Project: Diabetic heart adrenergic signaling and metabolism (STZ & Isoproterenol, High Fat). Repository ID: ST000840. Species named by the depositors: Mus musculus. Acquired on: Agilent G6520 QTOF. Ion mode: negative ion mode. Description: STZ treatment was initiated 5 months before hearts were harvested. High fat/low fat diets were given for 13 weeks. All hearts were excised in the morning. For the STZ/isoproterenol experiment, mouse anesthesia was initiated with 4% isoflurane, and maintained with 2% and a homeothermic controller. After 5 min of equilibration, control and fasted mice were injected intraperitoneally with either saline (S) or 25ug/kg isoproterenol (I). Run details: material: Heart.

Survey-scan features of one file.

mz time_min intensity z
673.333 28.95 8.2e2 -
338.874 28.95 7.9e2 -
120.027 28.95 7.6e2 -
513.265 28.95 7.1e2 -
241.203 28.99 9.1e2 -
489.262 29.00 9.2e2 -
434.268 29.00 8.3e2 -
465.258 29.00 8.0e2 -
673.226 29.00 7.3e2 -
831.247 29.02 1.2e3 -
318.131 29.02 9.6e2 -
603.933 29.02 8.5e2 -
356.975 29.05 8.5e2 -
693.943 29.05 7.6e2 -
404.212 29.05 7.3e2 -
268.889 29.05 7.0e2 -
380.883 29.07 8.8e2 -
480.949 29.07 8.6e2 -
230.975 29.07 7.5e2 -
434.263 29.07 7.2e2 -
136.882 29.09 9.3e2 -
345.068 29.10 1.1e3 -
209.056 29.10 8.1e2 -
449.264 29.12 8.4e2 -
230.903 29.12 8.2e2 -
501.251 29.12 7.7e2 -
380.955 29.14 1.4e3 -
444.951 29.14 7.9e2 -
445.220 29.15 8.1e2 -
338.876 29.15 7.8e2 -
448.245 29.17 9.1e2 -
444.112 29.17 7.1e2 -
297.807 29.19 7.5e2 -
291.082 29.20 1.0e3 -
269.231 29.20 9.5e2 -
260.902 29.20 8.4e2 -
581.341 29.22 9.4e2 -
98.944 29.22 7.1e2 -
176.887 29.23 1.4e3 -
361.171 29.23 9.9e2 -
192.056 29.23 9.4e2 -
475.273 29.23 8.1e2 -
600.208 29.23 7.2e2 -
261.114 29.23 7.1e2 -
316.863 29.25 8.9e2 -
422.209 29.25 8.6e2 -
435.256 29.27 7.3e2 -
501.249 29.30 8.0e2 -
463.260 29.30 7.9e2 -
261.041 29.32 7.6e2 -
473.266 29.32 7.5e2 -
280.966 29.33 1.1e3 -
212.068 29.33 8.9e2 -
444.224 29.33 7.6e2 -
318.131 29.35 9.8e2 -
325.163 29.35 9.7e2 -
339.013 29.35 8.9e2 -
241.205 29.35 7.5e2 -
637.302 29.35 7.1e2 -
461.258 29.37 1.2e3 -
311.149 29.38 8.3e2 -
287.895 29.40 1.4e3 -
447.250 29.40 1.2e3 -
443.221 29.40 8.9e2 -
458.205 29.40 7.9e2 -
259.904 29.42 1.1e3 -
314.884 29.42 1.0e3 -
525.313 29.42 8.7e2 -
330.905 29.43 1.1e3 -
487.254 29.43 1.0e3 -
422.211 29.43 9.2e2 -
366.870 29.43 7.8e2 -
407.256 29.45 1.2e3 -
517.255 29.45 7.8e2 -
673.332 29.45 7.4e2 -
193.046 29.45 7.2e2 -
290.885 29.47 8.1e2 -
230.972 29.47 8.0e2 -
465.112 29.48 1.3e3 -
466.104 29.48 8.4e2 -
290.044 29.50 9.1e2 -
316.865 29.50 7.9e2 -
276.916 29.50 7.6e2 -
253.006 29.52 9.0e2 -
465.269 29.52 7.9e2 -
310.885 29.53 1.1e3 -
380.883 29.53 8.0e2 -
330.960 29.55 1.2e3 -
227.186 29.55 1.2e3 -
316.869 29.57 8.6e2 -
358.864 29.57 8.0e2 -
302.911 29.58 7.0e2 -
318.133 29.60 1.0e3 -
209.922 29.60 9.1e2 -
449.264 29.60 7.8e2 -
443.219 29.60 7.8e2 -
290.048 29.62 8.5e2 -
260.905 29.63 9.9e2 -
637.186 29.63 8.1e2 -
241.203 29.65 8.8e2 -
311.152 29.65 7.5e2 -
134.963 29.67 7.3e2 -
345.066 29.68 9.2e2 -
465.268 29.68 7.8e2 -
195.895 29.70 1.4e3 -
448.245 29.70 8.2e2 -
195.019 29.73 9.7e2 -
156.938 29.73 9.5e2 -
416.244 29.73 7.6e2 -
444.951 29.73 7.2e2 -
327.009 29.75 1.3e3 -
392.266 29.75 1.1e3 -
361.169 29.75 9.0e2 -
515.254 29.75 8.2e2 -
637.311 29.75 7.3e2 -
293.165 29.78 9.0e2 -
350.843 29.78 8.5e2 -
291.087 29.78 8.0e2 -
276.914 29.80 7.9e2 -
325.168 29.82 1.0e3 -
136.880 29.83 8.6e2 -
335.885 29.85 1.0e3 -
316.864 29.85 8.7e2 -
318.869 29.85 8.1e2 -
330.956 29.87 1.3e3 -
293.158 29.87 7.5e2 -
212.069 29.88 8.5e2 -
176.884 29.90 1.2e3 -
489.256 29.90 1.1e3 -
515.256 29.90 8.5e2 -
318.865 29.90 7.6e2 -
437.270 29.91 1.0e3 -
253.005 29.91 9.1e2 -
273.867 29.91 8.5e2 -
480.947 29.91 8.1e2 -
828.952 29.91 7.4e2 -
832.252 29.93 1.2e3 1
327.012 29.93 1.2e3 -
517.251 29.93 7.3e2 -
599.206 29.95 1.3e3 -
337.881 29.95 1.0e3 -
260.906 29.95 8.9e2 -
195.013 29.95 7.0e2 -
795.279 29.96 1.1e3 -
293.163 29.98 8.6e2 -
261.109 29.98 7.6e2 -
314.888 30.00 1.1e3 -
338.877 30.00 8.3e2 -
466.106 30.00 8.3e2 -
248.959 30.01 1.4e3 -
318.130 30.01 1.1e3 -
1121.974 30.01 9.0e2 -
318.866 30.01 8.4e2 -
311.147 30.01 7.4e2 -
202.041 30.03 8.8e2 -
1009.963 30.03 7.6e2 -
180.980 30.03 7.1e2 -
310.885 30.05 9.6e2 -
120.026 30.05 8.5e2 -
157.111 30.05 7.2e2 -
269.231 30.06 1.0e3 -
230.975 30.06 7.4e2 -
416.242 30.08 8.7e2 -
326.014 30.08 8.5e2 -
274.037 30.11 1.3e3 -
828.957 30.11 7.2e2 -
314.892 30.13 9.4e2 -
473.260 30.13 8.3e2 -
176.890 30.15 1.4e3 -
487.261 30.15 1.3e3 -
230.971 30.15 8.8e2 -
209.056 30.15 8.7e2 -
600.209 30.15 8.5e2 -
273.867 30.15 7.9e2 -
494.947 30.15 7.7e2 -
501.244 30.15 7.5e2 -
432.241 30.16 9.7e2 -
444.111 30.16 7.9e2 -
192.057 30.18 1.0e3 -
327.010 30.20 1.3e3 -
261.042 30.20 7.2e2 -
369.224 30.21 7.7e2 -
440.849 30.23 7.5e2 -
316.867 30.26 9.7e2 -
525.315 30.26 9.1e2 -
311.892 30.26 7.6e2 -
422.209 30.28 8.7e2 -
407.133 30.28 7.4e2 -
193.043 30.30 1.1e3 -
581.337 30.30 7.2e2 -
209.053 30.31 9.1e2 -
120.022 30.31 7.9e2 -
1004.967 30.31 7.3e2 -
269.234 30.33 9.5e2 -
503.249 30.33 7.9e2 -
339.012 30.33 7.9e2 -
407.254 30.35 1.0e3 -
260.905 30.38 1.0e3 -
487.254 30.38 9.7e2 -
489.262 30.38 7.9e2 -
